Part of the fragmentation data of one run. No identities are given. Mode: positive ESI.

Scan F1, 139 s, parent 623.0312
m/z 204.0844|35  223.9283|37  330.0589|35  341.1852|79  453.2032|45  455.9969|37  540.0045|91  558.0107|38  603.6667|34  623.0311|100

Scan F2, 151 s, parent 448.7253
m/z 129.0984|31  136.0619|20  147.0812|9  152.0560|100  159.0750|9  173.0873|11  186.1205|11  187.0693|10  189.0819|11  216.0868|9

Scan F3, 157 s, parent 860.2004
m/z 136.0608|100  161.0597|30  207.0744|21  225.0878|8  232.0833|12  305.0495|21  305.1184|12  403.0304|13  553.5974|9  860.1974|10

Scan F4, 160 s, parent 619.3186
m/z 133.0623|72  136.0672|63  165.0781|60  322.1018|63  366.2010|57  442.1618|66  445.2100|74  532.2744|62  538.1791|70  619.3182|100

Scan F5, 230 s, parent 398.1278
m/z 114.9927|11  129.1070|12  169.0837|10  189.0224|52  191.0581|10  207.0326|100  215.1086|10  223.0020|12  225.0443|92  243.0529|16

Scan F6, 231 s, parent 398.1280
m/z 118.0091|17  148.1148|15  189.0211|84  190.0239|23  207.0339|100  208.0351|22  223.0044|16  225.0414|90  282.1781|17  312.2321|16

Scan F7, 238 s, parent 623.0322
m/z 116.0824|24  155.1046|23  177.1092|37  209.1016|22  477.9835|48  540.0145|55  540.0667|43  558.0402|25  609.9352|22  623.0347|100

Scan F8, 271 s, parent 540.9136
m/z 152.9978|37  184.0723|25  210.0680|30  275.0319|28  352.9475|50  353.9487|20  354.9447|100  379.0363|38  381.0298|33  540.9112|22

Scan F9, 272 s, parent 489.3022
m/z 134.9954|52  215.9988|56  232.0988|49  273.1298|52  298.1110|55  306.0466|47  413.2674|100  447.3182|80  486.3017|50  489.3020|75

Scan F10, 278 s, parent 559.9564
m/z 140.1429|14  168.9963|100  331.1402|14  353.0085|13  354.9601|32  355.0206|17  356.9581|19  381.0234|12  441.2177|20  461.0089|16

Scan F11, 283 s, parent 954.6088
m/z 294.2003|8  380.6813|9  430.2957|15  448.3687|9  466.3090|9  467.3208|13  468.3217|9  488.2988|100  489.2981|45  627.2332|8

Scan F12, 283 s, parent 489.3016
m/z 210.1114|17  211.1442|13  242.1064|12  273.0010|9  413.2684|42  415.2922|10  438.2698|11  470.2915|27  487.1687|13  489.2990|100

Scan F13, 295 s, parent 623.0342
m/z 101.0609|27  208.1142|26  264.2770|28  316.9463|28  354.9358|59  393.9670|29  453.1556|31  558.0086|55  621.3137|30  623.0315|100

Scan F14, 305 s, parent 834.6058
m/z 184.0716|100  320.2491|18  355.2684|16  373.2719|29  374.2671|21  391.2758|21  426.3217|23  427.3220|23  437.1945|20  475.1657|15

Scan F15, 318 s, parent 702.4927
m/z 142.9405|5  184.0724|38  267.2582|6  288.2901|100  289.2919|22  290.3023|13  321.2380|5  437.1906|5  439.1507|7  505.2348|5

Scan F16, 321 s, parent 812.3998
m/z 184.0738|16  298.2746|24  303.2274|100  304.2299|24  417.1628|48  418.1664|20  419.2387|22  424.2197|15  435.1761|17  437.1916|42

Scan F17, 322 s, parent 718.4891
m/z 222.8177|10  302.2697|14  304.2859|100  305.2877|42  305.3583|9  321.8879|11  386.0921|9  419.2425|19  437.1870|18  577.5215|12

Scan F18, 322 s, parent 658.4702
m/z 105.0765|21  244.2627|100  262.8925|17  305.3062|19  322.1447|19  393.0324|19  433.1176|17  494.1531|18  517.4247|19  536.9257|19

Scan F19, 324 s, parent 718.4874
m/z 209.1016|8  223.1500|7  304.2852|100  304.3455|10  304.8755|10  305.2898|20  306.2942|13  360.0947|8  400.2888|8  437.1962|16

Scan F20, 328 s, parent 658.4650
m/z 96.0432|6  119.0826|11  241.1241|6  244.2630|100  245.2665|20  252.9707|5  328.1337|6  337.0184|5  437.1915|13  520.1543|5

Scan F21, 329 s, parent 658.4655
m/z 203.1006|10  242.2461|10  242.2863|10  244.2629|100  303.0563|9  305.2784|9  390.0449|9  437.1907|19  438.2084|11  549.1218|10

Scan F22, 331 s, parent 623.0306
m/z 106.0753|40  168.1494|42  250.1242|35  310.3213|33  401.1965|36  409.1833|59  437.1904|100  463.2782|31  540.0067|67  623.0394|69

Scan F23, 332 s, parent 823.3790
m/z 133.9834|9  135.0185|9  301.1527|8  409.1731|22  415.9092|8  437.1931|100  438.1946|56  439.2024|12  481.1255|9  546.2843|12

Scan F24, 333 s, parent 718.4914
m/z 122.0928|4  162.9602|4  282.2802|9  283.2865|5  302.3037|4  304.2848|100  305.2895|24  306.2908|5  437.1919|11  577.5157|5

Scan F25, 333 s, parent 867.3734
m/z 310.2023|6  415.2082|9  437.0983|7  437.1851|8  438.1975|5  453.1665|100  454.1720|41  455.1720|12  642.4592|5  807.2368|6

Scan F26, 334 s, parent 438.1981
m/z 110.0675|15  133.0942|15  198.9916|14  221.1328|16  259.1291|24  274.1691|15  303.1226|49  306.1651|15  321.2395|15  438.1974|100

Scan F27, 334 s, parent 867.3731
m/z 311.2984|2  427.9584|2  437.2006|3  438.2019|3  439.2027|2  453.1682|100  453.2470|3  454.1711|26  455.1693|14  456.1761|3

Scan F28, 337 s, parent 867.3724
m/z 244.2669|3  311.2558|4  340.3726|3  431.2117|3  437.1884|4  453.1671|100  454.1696|31  455.1666|13  456.1649|5  494.2138|3

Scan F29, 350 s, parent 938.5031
m/z 260.0480|11  337.2730|10  339.2894|100  340.2946|17  385.2803|15  419.2608|17  437.1938|12  506.2897|37  524.2960|39  590.2687|10

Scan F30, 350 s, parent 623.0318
m/z 135.0785|35  184.0696|37  208.1228|35  291.2728|38  347.2510|39  363.2866|36  382.1108|36  437.1980|67  475.2134|82  623.0372|100

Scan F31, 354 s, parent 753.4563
m/z 133.0691|15  291.1675|12  339.2499|43  432.9768|14  435.1967|18  437.1931|100  438.1938|69  475.2112|15  480.4539|13  481.2952|11

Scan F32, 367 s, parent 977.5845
m/z 184.0729|16  313.2742|81  314.2741|21  339.2870|17  454.2933|100  455.2944|41  496.3412|42  497.3511|16  520.3395|25  522.3541|19

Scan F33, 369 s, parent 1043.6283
m/z 184.0726|25  339.2879|81  507.2913|14  518.3245|25  520.3412|18  522.3545|100  523.3536|32  524.2994|58  524.3732|15  544.3289|12

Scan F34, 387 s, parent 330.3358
m/z 105.0338|14  105.0705|17  113.0571|12  116.0697|24  147.1152|24  149.1329|14  226.2589|12  284.2936|16  312.3200|19  330.3359|100

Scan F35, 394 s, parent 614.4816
m/z 133.0850|56  175.0358|19  177.1124|100  184.0753|23  242.2797|23  317.2067|71  318.2136|29  321.2414|44  335.2563|18  355.3218|17

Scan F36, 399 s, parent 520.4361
m/z 102.0684|4  129.1386|4  149.0221|8  184.0728|41  227.1496|4  242.2836|100  243.2879|25  264.1313|4  315.2002|4  381.3035|5

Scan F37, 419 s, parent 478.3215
m/z 129.1365|11  184.0789|14  192.1010|15  261.1584|12  289.6908|16  308.7092|11  327.1951|12  363.1836|11  409.3640|12  478.3232|100

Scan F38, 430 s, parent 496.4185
m/z 131.0928|14  133.0846|100  146.0943|14  184.0702|27  192.1086|13  270.3113|13  283.1716|28  425.2592|14  437.3669|14  494.5628|38

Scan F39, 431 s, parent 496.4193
m/z 131.0748|18  133.0838|100  133.1075|20  151.1469|15  177.1101|27  184.0716|17  283.1812|21  290.1980|16  355.3350|15  494.5672|32

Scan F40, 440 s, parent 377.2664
m/z 71.9007|100  105.0663|77  119.0848|79  125.0980|69  222.9274|99  231.1185|71  240.2793|70  264.2607|89  276.2561|89  292.2947|71

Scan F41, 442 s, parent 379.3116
m/z 107.0866|10  112.1102|4  114.0633|4  146.9997|5  183.0955|5  189.1290|5  213.0991|4  266.1776|6  330.7141|4  379.3115|100

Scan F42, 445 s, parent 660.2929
m/z 270.3181|58  280.2685|26  301.1358|32  323.1837|33  392.2848|30  397.0829|27  502.4952|59  503.4988|29  520.5049|33  660.2908|100

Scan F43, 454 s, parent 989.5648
m/z 349.2725|38  351.2474|28  353.3499|27  354.2719|23  638.2988|20  659.2902|100  659.4532|30  660.2950|38  661.2889|26  677.3034|23

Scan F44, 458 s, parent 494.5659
m/z 97.0685|15  103.0891|13  105.0703|13  118.0868|21  140.0687|12  235.2524|14  270.3160|16  341.3049|13  431.2574|12  494.5670|100

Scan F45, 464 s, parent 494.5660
m/z 109.0522|6  138.0963|8  179.0672|6  184.0724|10  219.1008|7  225.0637|6  280.1688|6  344.1873|7  355.2271|6  494.5655|100

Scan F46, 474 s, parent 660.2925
m/z 130.0950|12  184.0760|8  264.2686|17  502.5034|10  502.5401|8  527.1738|9  581.2449|10  583.2559|11  640.3028|8  660.2928|100

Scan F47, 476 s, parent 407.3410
m/z 105.0683|6  135.1176|11  165.1112|6  182.0860|6  184.0729|14  205.0085|7  248.1347|6  264.2703|10  327.1441|6  407.3418|100

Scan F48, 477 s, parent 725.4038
m/z 172.0456|14  184.0729|100  185.0755|19  296.3114|13  372.2945|32  387.2643|14  637.3163|15  659.2881|26  659.2959|13  668.5157|15

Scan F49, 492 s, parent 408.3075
m/z 175.1460|40  178.1213|39  184.0707|100  185.0771|74  206.1528|52  250.1781|69  251.1869|41  264.2655|86  266.1680|60  278.2975|40

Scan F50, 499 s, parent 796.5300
m/z 184.0735|100  185.0739|15  204.0829|11  250.1780|22  264.2622|11  627.5325|13  654.5600|13  735.5535|14  737.4601|29  796.5259|16

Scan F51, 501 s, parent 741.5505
m/z 184.0738|70  184.1080|23  265.2571|35  381.2968|60  423.3472|27  599.5036|38  600.5038|22  603.5364|100  604.5375|76  741.5478|48

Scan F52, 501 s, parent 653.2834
m/z 353.1914|20  385.1617|24  541.1592|59  543.1520|21  581.2813|34  597.2253|100  598.2250|27  637.3408|51  638.3456|41  653.2829|69

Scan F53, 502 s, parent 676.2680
m/z 97.0627|29  138.1335|32  321.2415|32  376.3583|29  407.1395|64  408.1450|55  535.4697|29  544.1569|31  656.2843|39  676.2708|100

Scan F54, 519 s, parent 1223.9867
m/z 204.0874|28  217.0573|18  419.3654|19  423.3271|100  424.3255|40  441.3318|49  442.3283|19  788.6055|22  823.6580|27  824.6437|24

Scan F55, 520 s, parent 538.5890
m/z 47.9908|18  184.0736|21  284.2887|26  286.3040|18  295.1626|19  398.8617|17  450.3197|17  536.4441|22  536.5722|67  538.5878|100

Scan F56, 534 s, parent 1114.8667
m/z 417.2560|4  473.3173|25  474.3206|11  494.5660|100  495.3007|30  495.5695|44  496.2989|12  496.5681|10  621.3154|3  643.2966|9

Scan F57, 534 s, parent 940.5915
m/z 314.2774|21  317.2101|16  319.1624|20  319.2619|21  321.2020|20  321.2362|31  322.3022|28  622.3075|22  643.2921|100  644.2990|35

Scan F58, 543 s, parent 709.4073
m/z 107.1073|7  184.0730|100  185.0776|31  185.9923|7  186.0761|22  187.0837|7  203.1456|7  279.1906|7  451.3805|7  643.2921|9

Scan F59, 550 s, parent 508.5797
m/z 121.1015|8  132.1074|10  133.0876|9  155.0063|8  197.1694|9  256.2624|8  377.2021|10  442.3359|10  506.4982|8  508.5801|100

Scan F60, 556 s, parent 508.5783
m/z 132.0984|12  166.0968|8  170.1447|9  174.1532|8  228.2289|7  242.2794|9  284.2918|11  441.2917|8  505.3406|8  508.5797|100

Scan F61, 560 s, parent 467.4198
m/z 141.1328|12  240.2699|14  322.3470|100  323.3435|22  324.3207|14  326.3048|64  368.3686|17  423.3625|55  443.3661|13  467.4191|24

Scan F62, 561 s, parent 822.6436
m/z 184.0724|100  185.0770|15  186.0772|11  340.3572|16  441.2882|9  480.5119|27  481.5207|13  482.5258|18  494.5616|9  822.6432|13

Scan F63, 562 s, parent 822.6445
m/z 184.0740|100  185.0747|22  340.3577|30  341.3655|36  480.5139|83  481.5186|46  482.5277|51  494.5627|15  738.5424|13  822.6485|24

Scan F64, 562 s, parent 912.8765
m/z 187.1058|9  284.0280|9  376.3615|10  378.3336|10  433.3686|10  494.5637|100  495.5663|31  496.5572|9  581.2507|11  780.5333|10

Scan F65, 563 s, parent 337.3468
m/z 95.0865|65  103.0570|64  105.0481|84  123.1200|100  128.1131|72  135.1202|66  149.0941|72  170.1946|74  214.7941|62  287.2062|76

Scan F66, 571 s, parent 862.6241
m/z 184.0745|47  264.2637|41  283.0188|33  494.5648|84  495.5727|37  502.5030|23  520.5124|100  537.5821|22  725.5519|34  726.5667|33

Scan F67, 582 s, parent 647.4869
m/z 226.1353|13  231.0944|16  252.1275|13  264.2680|68  282.2786|18  314.2942|13  321.2570|14  411.3488|14  645.6370|15  647.4835|100

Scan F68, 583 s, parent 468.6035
m/z 107.1075|77  132.1263|69  162.1676|82  270.3332|72  284.3035|69  348.2405|100  381.4225|85  387.4681|87  394.4349|75  426.3716|69

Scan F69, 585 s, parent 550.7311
m/z 109.1266|11  124.9616|12  132.1227|13  140.1740|11  174.1801|10  212.8459|9  256.3156|12  307.1659|9  548.5854|13  550.7308|100

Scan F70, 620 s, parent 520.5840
m/z 254.2833|13  282.3194|15  322.3459|35  382.3650|14  424.4157|11  435.4264|8  481.4324|9  518.5283|8  518.5584|14  520.5838|100

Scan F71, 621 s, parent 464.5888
m/z 109.1186|69  116.0895|65  127.1355|66  243.2218|68  346.2454|75  354.3451|69  363.2618|72  378.3704|84  462.4881|100  462.4998|68

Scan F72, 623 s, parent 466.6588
m/z 102.1200|15  137.1699|13  150.1748|15  164.9386|17  200.2020|15  200.2534|22  225.1746|13  287.2523|22  464.5519|17  466.6607|100

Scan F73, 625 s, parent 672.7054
m/z 133.1045|8  176.1365|8  181.0671|7  182.0716|7  249.1669|8  342.3448|7  407.2943|7  435.4910|12  670.5889|12  672.7057|100

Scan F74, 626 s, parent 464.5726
m/z 110.0739|46  142.0317|46  177.1775|42  200.2278|45  208.2416|44  228.2554|61  242.3061|44  375.3077|47  461.4567|45  462.5501|100

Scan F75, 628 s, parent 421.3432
m/z 148.8225|7  182.0919|7  242.2967|6  259.1803|8  333.2331|7  359.3380|8  362.3385|7  375.3101|6  419.4199|7  421.3442|100

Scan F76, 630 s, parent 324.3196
m/z 105.0860|9  109.0578|12  126.0543|24  147.1056|12  163.0960|9  165.1614|13  182.1257|10  239.2038|10  265.1668|11  324.3206|100

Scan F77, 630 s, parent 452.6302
m/z 79.0318|64  95.1067|100  97.1255|70  124.1589|80  127.0396|82  149.0602|65  167.1455|65  367.4524|66  394.4111|65  449.1958|84

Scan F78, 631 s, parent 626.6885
m/z 118.1160|26  137.1668|19  183.1839|24  261.2918|22  279.3006|22  313.3520|100  314.3502|25  353.3525|37  520.7184|17  591.6395|29

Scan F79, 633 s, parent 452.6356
m/z 95.1117|80  116.1102|85  125.1636|100  137.1684|88  205.2438|74  211.2568|75  222.2789|95  232.2887|100  253.1942|69  309.2113|100

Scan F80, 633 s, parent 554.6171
m/z 247.2956|5  247.7298|3  252.3150|29  253.3182|7  264.3176|100  265.3204|23  272.2989|5  282.3319|21  283.3340|7  518.5857|3

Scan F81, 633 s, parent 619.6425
m/z 161.1679|10  268.2410|9  280.3132|8  339.8566|9  342.3666|10  490.4813|10  540.1016|13  576.6029|9  617.6013|9  619.6407|100

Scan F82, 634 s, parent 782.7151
m/z 147.0096|16  157.1278|9  184.1060|100  185.1158|8  230.9646|9  469.4554|10  484.0438|8  576.6339|9  646.6653|8  669.4805|8

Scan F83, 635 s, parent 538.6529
m/z 252.2977|17  253.2976|18  264.2973|68  265.2957|17  282.3102|37  282.3476|20  286.3358|23  336.3948|22  482.5754|25  538.6538|100

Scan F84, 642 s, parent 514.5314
m/z 146.0268|17  148.1192|12  151.1489|11  242.2854|17  251.2152|12  282.1772|11  511.5609|19  511.5836|13  512.5144|20  514.5336|100

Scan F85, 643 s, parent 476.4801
m/z 105.0700|11  124.0902|11  148.1096|12  199.0074|12  228.2306|10  236.2375|11  254.2551|11  349.3492|11  458.3690|12  476.4853|100

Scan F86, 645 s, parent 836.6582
m/z 120.9661|16  173.0820|15  178.9707|16  283.0184|19  438.5038|33  439.5046|36  524.5766|19  539.5944|21  833.6215|21  836.6556|100

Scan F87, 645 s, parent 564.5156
m/z 254.2848|18  282.2781|19  282.3138|90  286.3099|24  296.3401|17  510.5611|34  520.5820|21  562.5430|19  562.5795|14  564.5188|100

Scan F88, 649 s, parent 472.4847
m/z 109.1038|12  170.8240|14  235.9804|13  282.3101|14  387.2974|13  451.5038|12  452.5085|24  470.4301|12  470.5121|16  472.4857|100

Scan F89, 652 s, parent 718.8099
m/z 124.0849|22  135.1192|15  239.2340|17  438.4999|93  439.5061|33  575.5031|59  576.5073|41  577.5096|45  578.5235|24  718.8101|100

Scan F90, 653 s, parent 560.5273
m/z 275.0969|3  286.3316|3  369.3626|3  416.4508|4  473.3909|3  476.5534|3  522.5837|4  557.6079|4  558.5695|5  560.5282|100

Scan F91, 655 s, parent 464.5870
m/z 107.1007|37  195.1056|33  200.2269|32  219.2096|32  224.0720|37  256.2981|33  359.2849|33  424.5139|100  425.5152|72  449.3459|32

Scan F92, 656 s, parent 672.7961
m/z 133.1233|20  153.1100|16  249.2414|18  301.3732|14  321.3122|14  346.3348|14  520.6514|19  560.6346|29  670.8041|17  672.7944|100

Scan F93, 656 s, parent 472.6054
m/z 131.1215|22  144.1149|21  205.2339|24  235.2661|21  305.3552|21  325.3952|22  335.3391|23  427.4856|22  464.6878|33  470.4978|100

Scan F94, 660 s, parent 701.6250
m/z 162.0977|8  184.1295|100  284.3431|8  316.2972|8  421.4108|8  521.3798|8  607.5798|9  685.6463|34  686.6542|9  701.6310|79

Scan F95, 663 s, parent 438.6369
m/z 125.0983|89  159.2069|74  166.1492|100  179.1480|67  213.1781|90  386.2993|76  396.4859|70  403.4557|64  426.0295|74  436.4954|76

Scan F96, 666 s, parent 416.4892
m/z 106.0811|3  109.1142|3  135.1359|3  145.0949|4  145.1285|4  193.1840|3  213.2733|3  234.0215|3  371.2889|3  416.4888|100

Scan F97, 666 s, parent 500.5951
m/z 95.1016|11  123.1325|8  135.1382|9  151.1210|10  177.1573|8  252.2919|8  287.3336|10  441.3305|8  498.5798|17  500.5960|100

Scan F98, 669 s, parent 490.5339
m/z 110.1092|13  173.0747|14  226.2551|15  242.2867|22  255.1669|14  270.3175|21  443.3502|14  447.4067|13  488.5102|15  490.5371|100

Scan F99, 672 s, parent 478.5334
m/z 209.0470|11  226.2537|23  252.1810|7  254.2835|33  256.2613|11  258.2772|9  282.3114|10  464.5176|23  476.4831|100  478.5396|15

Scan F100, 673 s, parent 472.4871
m/z 122.0969|4  124.0895|6  135.0021|4  215.1258|4  360.7284|3  367.8763|3  469.5407|11  470.3785|44  470.5271|5  472.4863|100

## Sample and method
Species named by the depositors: Pseudomonas aeruginosa group
MS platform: maXis
Material: sputum culture in artificial CF medium
Setting: pH 7.5
Project: WinCF pH Experiments
